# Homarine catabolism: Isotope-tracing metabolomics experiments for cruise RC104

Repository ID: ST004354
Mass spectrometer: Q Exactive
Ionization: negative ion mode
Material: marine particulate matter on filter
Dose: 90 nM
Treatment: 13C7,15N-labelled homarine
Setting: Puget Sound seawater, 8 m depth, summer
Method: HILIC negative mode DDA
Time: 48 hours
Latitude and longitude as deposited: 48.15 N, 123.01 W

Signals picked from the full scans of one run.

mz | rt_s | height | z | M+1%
170.913 | 634 | 4.5e4 | - | -
61.018 | 634 | 3.1e4 | - | -
96.953 | 634 | 3.0e4 | - | -
98.948 | 634 | 1.4e4 | - | -
61.001 | 635 | 1.0e5 | - | -
253.093 | 637 | 9.8e4 | - | -
96.921 | 637 | 7.4e4 | - | -
118.000 | 637 | 4.8e4 | - | -
219.045 | 637 | 2.5e4 | - | -
185.949 | 638 | 2.1e4 | - | -
183.951 | 639 | 2.1e4 | - | -
100.003 | 639 | 1.6e4 | - | -
160.062 | 639 | 1.5e4 | - | -
246.057 | 640 | 6.0e4 | - | -
65.013 | 640 | 5.6e4 | - | -
293.176 | 640 | 1.5e4 | - | -
98.973 | 642 | 8.6e4 | - | -
217.048 | 642 | 6.8e4 | 1 | 14
90.008 | 642 | 3.4e4 | - | -
211.279 | 642 | 1.9e4 | - | -
212.874 | 642 | 1.8e4 | - | -
131.035 | 643 | 5.5e4 | - | -
93.008 | 643 | 4.6e4 | - | -
66.008 | 643 | 3.9e4 | - | -
69.008 | 643 | 3.6e4 | - | -
172.027 | 643 | 2.7e4 | - | -
108.019 | 643 | 2.5e4 | - | -
116.024 | 643 | 2.3e4 | - | -
181.071 | 643 | 1.9e4 | - | -
162.066 | 643 | 1.9e4 | - | -
140.045 | 643 | 1.5e4 | - | -
92.024 | 644 | 8.9e4 | - | -
134.035 | 644 | 6.1e4 | - | -
61.017 | 644 | 4.7e4 | - | -
107.024 | 644 | 4.7e4 | - | -
133.051 | 644 | 3.6e4 | - | -
124.050 | 644 | 3.1e4 | - | -
159.067 | 644 | 2.8e4 | - | -
114.018 | 644 | 1.9e4 | - | -
84.019 | 644 | 1.7e4 | - | -
196.064 | 644 | 1.5e4 | - | -
202.073 | 644 | 1.4e4 | - | -
172.062 | 644 | 1.4e4 | - | -
198.078 | 644 | 1.4e4 | - | -
111.019 | 645 | 3.5e4 | - | -
144.056 | 645 | 1.8e4 | - | -
123.019 | 645 | 1.8e4 | - | -
138.030 | 645 | 1.4e4 | - | -
187.061 | 645 | 1.4e4 | - | -
108.901 | 647 | 4.9e4 | - | -
110.933 | 647 | 2.6e4 | - | -
152.045 | 648 | 2.1e4 | - | -
96.722 | 648 | 2.0e4 | - | -
99.969 | 649 | 4.9e4 | - | -
110.898 | 649 | 3.7e4 | - | -
116.003 | 651 | 9.6e4 | - | -
149.044 | 651 | 3.4e4 | - | -
172.006 | 651 | 2.0e4 | - | -
143.034 | 651 | 1.3e4 | - | -
166.081 | 652 | 1.9e4 | - | -
101.023 | 652 | 1.4e4 | - | -
167.078 | 653 | 1.2e5 | - | -
148.863 | 653 | 1.0e5 | - | -
61.001 | 653 | 8.0e4 | - | -
113.034 | 653 | 1.5e4 | - | -
165.077 | 653 | 1.4e4 | - | -
96.921 | 655 | 7.6e4 | - | -
61.984 | 655 | 4.2e4 | - | -
160.060 | 655 | 2.8e4 | - | -
466.983 | 655 | 2.4e4 | - | -
116.003 | 655 | 1.0e5 | - | -
327.486 | 655 | 2.2e4 | - | -
226.004 | 655 | 1.8e4 | - | -
695.997 | 655 | 1.7e4 | - | -
621.999 | 655 | 1.4e4 | - | -
250.048 | 657 | 9.1e4 | - | -
127.942 | 657 | 8.1e4 | - | -
460.992 | 657 | 5.3e4 | - | -
330.481 | 657 | 4.2e4 | - | -
110.916 | 657 | 4.2e4 | - | -
178.949 | 657 | 3.6e4 | - | -
146.966 | 657 | 3.4e4 | - | -
299.985 | 657 | 3.2e4 | - | -
407.989 | 657 | 3.0e4 | - | -
159.065 | 657 | 2.7e4 | - | -
96.986 | 657 | 2.5e4 | - | -
517.989 | 657 | 2.5e4 | - | -
461.990 | 657 | 2.5e4 | - | -
180.946 | 657 | 1.8e4 | - | -
516.990 | 657 | 1.7e4 | - | -
489.491 | 657 | 1.7e4 | - | -
622.997 | 657 | 1.6e4 | - | -
696.663 | 657 | 1.5e4 | - | -
783.004 | 657 | 1.4e4 | - | -
149.067 | 657 | 1.4e4 | - | -
91.965 | 658 | 8.3e4 | - | -
118.000 | 658 | 7.3e4 | - | -
171.003 | 658 | 2.8e4 | - | -
179.055 | 658 | 2.7e4 | - | -
515.992 | 658 | 2.4e4 | - | -
176.952 | 658 | 2.3e4 | - | -
222.010 | 658 | 2.3e4 | - | -
623.995 | 658 | 2.2e4 | 1 | 62
490.489 | 658 | 2.2e4 | - | -
463.987 | 658 | 2.2e4 | - | -
840.002 | 658 | 2.1e4 | - | -
358.980 | 658 | 2.0e4 | - | -
208.902 | 658 | 1.4e4 | - | -
248.979 | 659 | 7.3e4 | - | -
63.991 | 659 | 7.0e4 | - | -
301.982 | 659 | 6.3e4 | - | -
303.979 | 659 | 5.8e4 | - | -
328.484 | 659 | 5.2e4 | - | -
250.976 | 659 | 4.4e4 | - | -
356.983 | 659 | 3.5e4 | - | -
224.007 | 659 | 3.2e4 | - | -
331.480 | 659 | 2.3e4 | - | -
596.496 | 659 | 1.9e4 | - | -
61.978 | 659 | 1.8e4 | - | -
411.983 | 659 | 1.6e4 | - | -
129.939 | 659 | 1.5e4 | - | -
150.859 | 659 | 1.5e4 | - | -
462.989 | 660 | 6.9e4 | - | -
464.986 | 660 | 6.3e4 | - | -
164.838 | 660 | 6.0e4 | - | -
246.982 | 660 | 3.9e4 | - | -
199.970 | 660 | 3.6e4 | - | -
305.977 | 660 | 2.9e4 | - | -
409.986 | 660 | 2.7e4 | - | -
595.496 | 660 | 2.2e4 | - | -
96.953 | 660 | 2.0e4 | - | -
458.995 | 660 | 1.9e4 | - | -
357.981 | 660 | 1.8e4 | - | -
302.981 | 660 | 1.7e4 | - | -
328.168 | 660 | 1.6e4 | - | -
252.973 | 660 | 1.4e4 | - | -
116.003 | 662 | 1.0e5 | - | -
329.483 | 662 | 5.5e4 | - | -
119.997 | 662 | 2.0e4 | - | -
838.005 | 662 | 1.5e4 | - | -
694.667 | 662 | 1.4e4 | - | -
131.276 | 662 | 1.4e4 | - | -
128.034 | 663 | 5.3e4 | - | -
169.006 | 663 | 3.2e4 | - | -
157.061 | 663 | 2.6e4 | - | -
103.002 | 663 | 1.6e4 | - | -
167.012 | 664 | 8.7e4 | - | -
61.001 | 664 | 8.1e4 | - | -
145.049 | 664 | 6.1e4 | - | -
131.034 | 664 | 4.4e4 | - | -
354.985 | 664 | 4.0e4 | - | -
116.034 | 664 | 3.7e4 | - | -
249.055 | 664 | 3.4e4 | - | -
130.050 | 664 | 3.2e4 | - | -
355.984 | 664 | 2.3e4 | - | -
112.984 | 665 | 8.6e4 | - | -
157.051 | 665 | 2.1e4 | - | -
148.890 | 665 | 1.7e4 | - | -
151.980 | 665 | 1.4e4 | - | -
61.001 | 667 | 8.7e4 | - | -
286.106 | 667 | 6.9e4 | - | -
132.055 | 667 | 5.8e4 | - | -
128.998 | 667 | 3.7e4 | - | -
171.831 | 667 | 2.7e4 | - | -
95.984 | 667 | 1.8e4 | - | -
200.931 | 667 | 1.6e4 | - | -
107.035 | 667 | 1.1e5 | - | -
96.921 | 667 | 9.2e4 | - | -
92.024 | 667 | 7.3e4 | - | -
122.035 | 667 | 5.1e4 | - | -
107.024 | 667 | 4.0e4 | - | -
121.051 | 667 | 3.5e4 | - | -
93.008 | 667 | 3.1e4 | - | -
61.036 | 667 | 2.6e4 | - | -
90.008 | 667 | 2.3e4 | - | -
96.953 | 667 | 2.3e4 | - | -
111.019 | 667 | 2.1e4 | - | -
61.001 | 669 | 8.1e4 | - | -
164.838 | 669 | 6.6e4 | - | -
286.880 | 669 | 1.9e4 | - | -
236.113 | 670 | 4.3e4 | - | -
288.103 | 670 | 3.0e4 | - | -
132.029 | 670 | 1.9e4 | - | -
173.081 | 671 | 2.7e4 | - | -
130.924 | 671 | 1.3e4 | - | -
105.018 | 673 | 4.2e4 | - | -
246.046 | 673 | 3.6e4 | - | -
119.034 | 673 | 2.4e4 | - | -
96.962 | 674 | 8.6e4 | - | -
184.007 | 674 | 7.2e4 | - | -
217.029 | 675 | 5.8e4 | - | -
338.966 | 675 | 4.3e4 | - | -
130.898 | 675 | 2.9e4 | - | -
163.042 | 675 | 2.2e4 | - | -
72.992 | 675 | 1.9e4 | - | -
96.958 | 675 | 1.8e4 | - | -
96.008 | 675 | 1.5e4 | - | -
82.040 | 675 | 1.4e4 | - | -
110.933 | 676 | 3.8e4 | - | -
62.984 | 678 | 3.7e4 | - | -
302.989 | 678 | 1.8e4 | - | -
273.120 | 678 | 1.6e4 | - | -
96.921 | 678 | 8.8e4 | - | -
199.804 | 678 | 5.7e4 | - | -
340.963 | 678 | 3.5e4 | - | -
96.962 | 680 | 1.0e5 | - | -
61.115 | 680 | 9.5e4 | - | -
212.055 | 680 | 3.1e4 | - | -
96.951 | 680 | 3.0e4 | - | -
61.036 | 680 | 2.9e4 | - | -
96.722 | 680 | 2.7e4 | - | -
102.018 | 680 | 2.6e4 | - | -
328.168 | 680 | 1.6e4 | - | -
163.061 | 680 | 1.3e4 | - | -
212.874 | 680 | 1.3e4 | - | -
98.959 | 681 | 4.1e4 | - | -
116.916 | 681 | 3.5e4 | - | -
166.074 | 681 | 3.4e4 | - | -
96.974 | 682 | 9.4e4 | - | -
61.990 | 682 | 6.4e4 | - | -
243.098 | 682 | 3.5e4 | - | -
61.017 | 682 | 3.1e4 | - | -
328.484 | 682 | 1.7e4 | - | -
95.984 | 682 | 1.5e4 | - | -
212.094 | 683 | 3.0e4 | - | -
171.831 | 683 | 2.2e4 | - | -
142.050 | 683 | 1.6e4 | - | -
130.995 | 685 | 2.6e4 | - | -
194.803 | 685 | 1.4e4 | - | -
248.973 | 685 | 1.3e4 | - | -
96.962 | 686 | 9.3e4 | - | -
61.984 | 686 | 6.5e4 | - | -
130.879 | 686 | 4.8e4 | - | -
112.998 | 686 | 3.1e4 | - | -
96.984 | 686 | 2.5e4 | - | -
71.013 | 686 | 2.4e4 | - | -
132.875 | 686 | 2.0e4 | - | -
130.502 | 686 | 1.7e4 | - | -
292.072 | 687 | 1.1e5 | 1 | 16
242.079 | 687 | 7.0e4 | - | -
130.897 | 687 | 5.4e4 | - | -
128.882 | 687 | 4.4e4 | - | -
96.986 | 687 | 3.2e4 | - | -
312.908 | 687 | 2.5e4 | - | -
187.061 | 687 | 1.9e4 | - | -
208.934 | 688 | 8.7e4 | - | -
164.838 | 688 | 8.0e4 | - | -
135.883 | 688 | 4.4e4 | - | -
132.953 | 688 | 2.9e4 | - | -
330.919 | 688 | 2.5e4 | - | -
130.916 | 688 | 1.8e4 | - | -
107.035 | 690 | 1.0e5 | - | -
97.973 | 690 | 1.9e4 | - | -
61.000 | 690 | 1.0e5 | - | -
130.956 | 690 | 7.7e4 | - | -
61.017 | 690 | 7.4e4 | - | -
100.970 | 690 | 5.7e4 | - | -
122.035 | 690 | 4.9e4 | - | -
97.019 | 690 | 2.4e4 | - | -
130.502 | 690 | 1.8e4 | - | -
129.270 | 690 | 1.8e4 | - | -
197.957 | 690 | 1.5e4 | - | -
169.916 | 692 | 3.4e4 | - | -
61.036 | 692 | 3.2e4 | - | -
150.860 | 692 | 2.5e4 | - | -
103.002 | 692 | 1.9e4 | - | -
128.918 | 692 | 1.8e4 | - | -
97.216 | 693 | 4.1e4 | - | -
96.722 | 693 | 3.5e4 | - | -
210.931 | 693 | 3.4e4 | - | -
165.040 | 693 | 3.2e4 | - | -
191.877 | 693 | 1.9e4 | - | -
128.514 | 693 | 1.6e4 | - | -
204.825 | 693 | 1.5e4 | - | -
190.876 | 694 | 6.0e4 | - | -
172.910 | 694 | 4.9e4 | - | -
137.944 | 694 | 4.2e4 | - | -
187.883 | 694 | 3.7e4 | - | -
115.920 | 694 | 3.2e4 | - | -
252.941 | 694 | 2.9e4 | - | -
171.914 | 694 | 2.9e4 | - | -
242.786 | 694 | 2.8e4 | - | -
118.050 | 694 | 2.4e4 | - | -
222.814 | 695 | 1.2e5 | 1 | 25
212.861 | 695 | 9.2e4 | 1 | 20
204.848 | 695 | 7.9e4 | - | -
84.008 | 695 | 7.7e4 | - | -
228.806 | 695 | 7.5e4 | - | -
136.891 | 695 | 4.9e4 | - | -
216.856 | 695 | 4.7e4 | - | -
136.880 | 695 | 4.2e4 | - | -
240.789 | 695 | 4.1e4 | - | -
189.880 | 695 | 3.7e4 | - | -
210.840 | 695 | 3.2e4 | - | -
171.831 | 695 | 3.2e4 | - | -
188.847 | 695 | 2.8e4 | - | -
204.857 | 695 | 2.4e4 | - | -
98.984 | 695 | 1.7e4 | - | -
123.642 | 695 | 1.5e4 | - | -
202.860 | 695 | 1.4e4 | - | -
123.665 | 695 | 1.3e4 | - | -
110.933 | 697 | 8.0e4 | - | -
166.834 | 697 | 6.0e4 | - | -
184.893 | 697 | 5.2e4 | - | -
74.961 | 697 | 4.7e4 | - | -
166.836 | 697 | 4.1e4 | - | -
61.036 | 697 | 3.7e4 | - | -
61.017 | 697 | 3.4e4 | - | -
186.890 | 697 | 3.4e4 | - | -
134.893 | 698 | 1.2e5 | - | -
161.841 | 698 | 5.1e4 | - | -
159.844 | 698 | 3.0e4 | - | -
153.868 | 698 | 2.5e4 | - | -
318.096 | 698 | 1.9e4 | - | -
227.907 | 698 | 1.4e4 | - | -
132.056 | 699 | 9.4e4 | - | -
136.862 | 699 | 8.7e4 | - | -
158.846 | 699 | 8.6e4 | - | -
152.947 | 699 | 7.1e4 | - | -
201.801 | 699 | 6.8e4 | - | -
166.927 | 699 | 6.3e4 | - | -
96.976 | 699 | 5.6e4 | - | -
174.828 | 699 | 5.1e4 | - | -
166.832 | 699 | 4.2e4 | - | -
157.051 | 699 | 3.7e4 | - | -
226.907 | 699 | 3.6e4 | - | -
151.950 | 699 | 3.6e4 | - | -
228.904 | 699 | 3.5e4 | - | -
174.826 | 699 | 3.4e4 | - | -
172.831 | 699 | 2.9e4 | - | -
209.941 | 699 | 2.4e4 | - | -
173.828 | 699 | 1.9e4 | - | -
61.001 | 701 | 1.0e5 | - | -
208.941 | 701 | 4.4e4 | - | -
210.938 | 701 | 3.5e4 | - | -
224.918 | 701 | 3.5e4 | - | -
168.924 | 701 | 2.5e4 | - | -
138.859 | 701 | 1.9e4 | - | -
239.140 | 701 | 1.4e4 | - | -
208.949 | 702 | 2.1e4 | - | -
157.997 | 702 | 1.8e4 | - | -
76.969 | 703 | 1.2e5 | - | -
145.051 | 703 | 7.0e4 | - | -
95.975 | 703 | 6.4e4 | - | -
131.035 | 703 | 4.3e4 | - | -
134.959 | 703 | 4.1e4 | - | -
115.002 | 705 | 1.1e5 | - | -
96.976 | 705 | 5.2e4 | - | -
116.927 | 705 | 3.8e4 | - | -
193.972 | 705 | 2.2e4 | - | -
90.932 | 705 | 1.8e4 | - | -
95.979 | 706 | 9.2e4 | - | -
114.900 | 706 | 2.7e4 | - | -
311.897 | 706 | 1.3e4 | - | -
230.967 | 707 | 2.0e4 | - | -
248.965 | 707 | 1.9e4 | - | -
178.814 | 707 | 1.6e4 | - | -
331.115 | 708 | 5.9e4 | - | -
155.999 | 708 | 4.3e4 | - | -
212.017 | 708 | 3.1e4 | - | -
228.069 | 708 | 2.1e4 | - | -
280.104 | 708 | 1.7e4 | - | -
287.125 | 708 | 1.4e4 | - | -
192.972 | 710 | 7.1e4 | - | -
211.279 | 710 | 3.6e4 | - | -
258.944 | 710 | 2.4e4 | - | -
96.953 | 710 | 1.8e4 | - | -
145.061 | 711 | 1.0e5 | - | -
172.957 | 711 | 2.1e4 | - | -
121.028 | 713 | 1.1e5 | - | -
143.914 | 713 | 1.6e4 | - | -
264.412 | 713 | 1.4e4 | - | -
157.000 | 713 | 1.3e4 | - | -
129.018 | 714 | 6.1e4 | - | -
173.045 | 714 | 2.0e4 | - | -
154.086 | 714 | 1.6e4 | - | -
255.923 | 714 | 1.5e4 | - | -
267.072 | 715 | 2.0e4 | - | -
212.025 | 715 | 1.4e4 | - | -
61.001 | 717 | 8.7e4 | - | -
212.019 | 717 | 2.5e4 | - | -
288.958 | 717 | 1.5e4 | - | -
274.944 | 717 | 1.5e4 | - | -
61.017 | 718 | 4.4e4 | - | -
212.131 | 718 | 3.1e4 | - | -
256.236 | 718 | 2.5e4 | - | -
363.078 | 718 | 2.2e4 | - | -
257.947 | 718 | 1.6e4 | - | -
212.237 | 718 | 1.5e4 | - | -
141.965 | 719 | 2.0e4 | - | -
82.953 | 719 | 1.5e4 | - | -
164.045 | 719 | 1.4e4 | - | -
131.035 | 720 | 4.6e4 | - | -
163.062 | 720 | 4.0e4 | - | -
121.039 | 720 | 2.7e4 | - | -
208.949 | 720 | 2.7e4 | - | -
159.067 | 720 | 2.6e4 | - | -
96.055 | 720 | 2.5e4 | - | -
377.085 | 720 | 2.0e4 | - | -
210.938 | 720 | 1.6e4 | - | -
